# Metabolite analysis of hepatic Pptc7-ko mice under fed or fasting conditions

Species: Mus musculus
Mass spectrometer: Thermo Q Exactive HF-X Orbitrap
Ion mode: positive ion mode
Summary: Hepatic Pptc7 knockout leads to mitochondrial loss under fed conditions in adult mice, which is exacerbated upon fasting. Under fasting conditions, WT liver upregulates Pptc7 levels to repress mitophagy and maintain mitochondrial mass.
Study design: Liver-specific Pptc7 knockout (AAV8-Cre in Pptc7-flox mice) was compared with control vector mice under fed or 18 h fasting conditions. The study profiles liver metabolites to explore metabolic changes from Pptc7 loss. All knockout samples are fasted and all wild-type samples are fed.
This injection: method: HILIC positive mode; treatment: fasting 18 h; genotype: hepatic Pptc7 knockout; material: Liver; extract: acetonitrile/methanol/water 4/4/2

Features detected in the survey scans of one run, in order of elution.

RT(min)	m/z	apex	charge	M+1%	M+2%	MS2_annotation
0.03	136.062	1.4e7	1	6	-	C5H6N5+
0.03	114.066	6.1e6	-	-	-
0.08	105.043	2.3e7	-	-	-
0.10	104.993	5.0e6	-	-	-
0.16	124.087	5.2e6	-	-	-
0.41	252.019	1.3e7	1	9	-
0.41	685.434	5.8e6	1	48	11
0.45	663.453	5.9e7	1	47	11	Tris(2,4-di-tert-butylphenyl)phosphate, C42H63O4P [M+H]+
0.45	438.989	1.0e7	1	30	-
0.45	698.498	7.2e6	1	48	-
0.45	680.479	6.6e6	-	-	-
0.45	872.768	5.9e6	1	61	-
0.45	874.783	5.3e6	1	56	28
0.45	637.304	2.0e7	-	-	-
0.45	670.467	1.4e7	1	45	-
0.45	653.440	1.1e7	1	42	-
0.45	702.212	4.8e6	-	-	-
0.46	232.118	3.2e7	1	13	9
0.46	371.100	1.0e7	-	-	-
0.47	367.150	4.2e7	-	-	-
0.47	297.195	4.0e7	1	20	-
0.47	216.141	3.2e7	-	-	-	C11H22NOS+
0.47	392.253	1.2e7	-	-	-
0.47	435.217	9.9e6	1	33	-
0.47	451.194	5.0e6	-	-	-
0.47	351.173	4.9e6	-	-	-
0.48	321.171	5.0e6	-	-	-
0.49	376.259	5.3e9	1	23	3	C21H34N3O3+
0.49	393.285	1.9e9	1	23	3
0.49	398.240	5.9e8	1	23	3
0.49	773.492	2.3e8	1	51	13
0.49	768.537	2.2e8	1	52	12
0.49	751.510	2.1e8	1	46	14
0.49	414.214	1.8e8	-	-	-
0.49	239.117	3.1e7	1	16	-
0.49	789.466	2.7e7	1	38	16
0.49	434.311	1.8e7	1	22	-
0.49	376.732	9.7e6	1	21	-
0.49	323.088	7.3e6	-	-	-
0.49	489.317	7.2e6	1	28	-
0.49	375.780	6.4e6	-	-	-
0.49	291.193	5.8e6	-	-	-
0.49	463.327	4.9e6	-	-	-
0.50	338.341	8.2e7	1	22	-
0.50	421.316	4.0e7	1	23	4
0.50	407.301	2.3e7	1	29	-
0.50	291.976	1.6e7	-	-	-
0.50	283.057	9.5e6	-	-	-
0.50	266.128	5.1e6	-	-	-
0.50	485.289	4.5e6	-	-	-
0.50	256.263	4.9e7	1	16	-
0.50	336.325	3.0e7	1	18	-
0.50	352.320	2.2e7	1	23	-	C22H42NO2+
0.50	385.291	1.8e7	1	18	-
0.50	291.216	1.2e7	-	-	-
0.50	284.294	1.1e7	-	-	-
0.50	313.198	1.1e7	-	-	-
0.50	291.252	1.0e7	-	-	-
0.50	308.243	8.2e6	-	-	-
0.50	413.322	8.1e6	-	-	-
0.50	308.279	6.1e6	-	-	-
0.50	350.305	5.8e6	-	-	-
0.50	408.367	5.1e6	-	-	-
0.50	391.341	5.0e6	-	-	-
0.50	368.315	4.7e6	-	-	-
0.51	242.153	5.0e8	1	18	1	C16H20NO+
0.51	380.336	1.5e7	-	-	-
0.51	363.310	1.1e7	-	-	-
0.51	443.333	7.4e6	-	-	-
0.51	457.349	6.8e6	-	-	-
0.51	298.274	6.3e6	-	-	-
0.51	210.127	6.2e6	-	-	-
0.51	335.278	5.0e6	-	-	-
0.52	415.211	2.0e9	1	26	4
0.52	437.192	1.8e8	1	27	4
0.52	531.273	7.6e7	1	40	7
0.52	846.441	7.1e7	1	54	16
0.52	91.055	3.4e7	1	7	-
0.52	397.200	2.3e7	-	-	-
0.52	851.396	1.5e7	1	46	14
0.52	132.081	1.4e7	-	-	-
0.52	556.304	1.1e7	-	-	-
0.52	452.394	1.1e7	-	-	-
0.52	438.378	1.1e7	-	-	-
0.52	812.444	1.0e7	1	48	-
0.52	263.127	8.4e6	-	-	-
0.52	236.118	5.7e6	-	-	-
0.52	106.065	4.9e6	-	-	-
0.53	432.237	5.2e8	1	27	4
0.53	119.086	3.7e8	1	10	-
0.53	135.080	1.1e8	1	10	-	C9H11O+
0.53	281.138	1.0e8	1	16	2	C15H21O5+
0.53	453.166	9.7e7	1	26	6
0.53	212.019	8.8e7	1	8	8
0.53	424.362	2.8e7	1	27	-
0.53	130.065	2.5e7	1	9	-
0.53	107.086	2.5e7	1	11	-
0.53	429.318	2.0e7	1	23	-
0.53	295.117	1.6e7	1	19	-
0.53	459.237	1.5e7	1	32	-
0.53	105.070	1.3e7	-	-	-
0.53	258.206	1.3e7	-	-	-
0.53	118.065	1.2e7	-	-	-
0.53	133.065	1.1e7	-	-	-
0.53	355.331	1.1e7	-	-	-
0.53	407.336	9.7e6	-	-	-
0.53	176.107	8.2e6	-	-	-
0.53	352.306	7.5e6	1	24	-
0.53	460.268	6.5e6	1	26	-
0.53	104.062	6.0e6	-	-	-
0.53	117.070	5.2e6	-	-	-
0.53	473.263	4.7e6	-	-	-
0.53	129.055	4.6e6	-	-	-
0.54	207.159	2.3e8	1	11	-	C10H23O4+
0.54	224.185	9.4e7	1	11	-	C10H22O4 [M+NH4]+
0.54	229.141	6.2e7	1	12	-
0.54	387.179	4.1e7	1	21	-
0.54	151.096	2.7e7	-	-	-	C6H15O4+
0.54	404.206	1.6e7	1	21	-
0.54	476.263	1.5e7	-	-	-
0.54	482.404	1.3e7	1	34	-
0.54	473.344	1.2e7	-	-	-
0.54	496.420	1.1e7	1	30	-
0.54	245.115	9.0e6	-	-	-
0.54	194.009	6.7e6	-	-	-
0.54	548.300	4.9e6	-	-	-
0.54	487.360	4.8e6	-	-	-
0.54	446.252	4.6e6	-	-	-
0.55	468.389	3.3e7	1	23	-
0.55	387.192	1.3e7	-	-	-
0.55	133.086	8.4e6	-	-	-
0.55	130.086	8.1e6	-	-	-
0.55	250.177	6.4e6	-	-	-
0.55	89.060	6.0e6	-	-	-
0.55	256.226	4.8e6	-	-	-
0.56	228.195	1.3e8	1	15	-	C13H26NO2+
0.56	251.185	1.0e8	1	12	-	Tetraethyleneglycol monobutyl ether, C12H26O5 [M+H]+
0.56	268.211	4.8e7	-	-	-	C12H26O5 [M+NH4]+
0.56	273.167	3.2e7	-	-	-
0.56	512.415	2.3e7	-	-	-
0.56	526.431	1.5e7	1	22	-
0.56	211.169	8.4e6	1	16	-
0.56	193.158	7.6e6	-	-	-
0.56	255.206	5.5e6	-	-	-
0.56	175.148	5.3e6	-	-	-
0.56	311.269	3.2e7	1	22	3	C18H35N2O2+
0.56	230.211	1.4e7	-	-	-
0.56	570.457	9.5e6	-	-	-
0.56	95.086	5.1e6	-	-	-
0.56	109.101	4.5e6	-	-	-
0.57	216.196	1.0e8	1	13	-	C12H26NO2+
0.57	198.185	2.8e7	1	13	-	C12H24NO+
0.57	437.373	2.3e7	-	-	-
0.57	257.222	1.9e7	-	-	-
0.57	506.274	1.4e7	1	31	-
0.57	287.215	1.3e7	-	-	-
0.57	337.273	1.2e7	1	23	-
0.57	489.248	1.1e7	-	-	-
0.57	181.158	9.7e6	-	-	-
0.57	214.180	9.7e6	-	-	-
0.57	339.289	8.1e6	-	-	-
0.57	240.195	7.8e6	-	-	-
0.57	163.148	7.7e6	-	-	-
0.57	385.273	7.5e6	-	-	-
0.57	577.518	7.4e6	-	-	-
0.57	556.441	7.4e6	1	34	-
0.57	285.253	6.1e6	-	-	-
0.57	199.169	5.2e6	-	-	-
0.57	614.483	5.0e6	-	-	-
0.58	226.180	5.1e7	-	-	-	C13H24NO2+
0.58	244.190	3.6e7	1	14	-	C13H26NO3+
0.58	627.534	2.5e7	-	-	-
0.58	246.152	1.7e7	1	12	-
0.58	114.092	1.5e7	-	-	-
0.58	496.271	9.4e6	1	36	-
0.58	359.236	8.2e6	-	-	-
0.58	464.283	7.0e6	1	33	-
0.58	212.164	6.9e6	-	-	-
0.58	272.041	6.6e6	-	-	-
0.58	836.543	5.1e6	-	-	-
0.58	575.503	4.7e6	-	-	-
0.59	331.204	1.1e8	1	18	4	C16H31N2O3S+
0.59	480.277	1.6e7	1	27	-
0.59	272.258	1.1e7	1	16	-	C16H34NO2+
0.59	462.266	8.6e6	1	31	-
0.59	533.325	8.5e6	1	26	-
0.59	514.283	7.7e6	-	-	-
0.59	498.288	6.2e6	1	27	-
0.59	531.309	5.2e6	1	31	-
0.59	623.502	4.5e6	1	54	-
0.60	765.525	1.8e7	-	-	-
0.60	792.551	9.1e6	1	51	20
0.61	353.186	1.3e7	1	18	4	C16H30N2NaO3S+
0.61	239.149	7.9e6	1	11	-
0.62	321.130	1.3e7	1	16	-	C15H22NaO6+
0.62	195.122	8.2e6	1	9	-
0.62	261.130	1.1e7	1	12	-
0.62	304.299	5.3e6	1	24	-
0.63	437.193	5.1e7	1	25	-
0.63	764.521	4.0e7	-	-	-	PE 38:6, C43H74NO8P [M+H]+
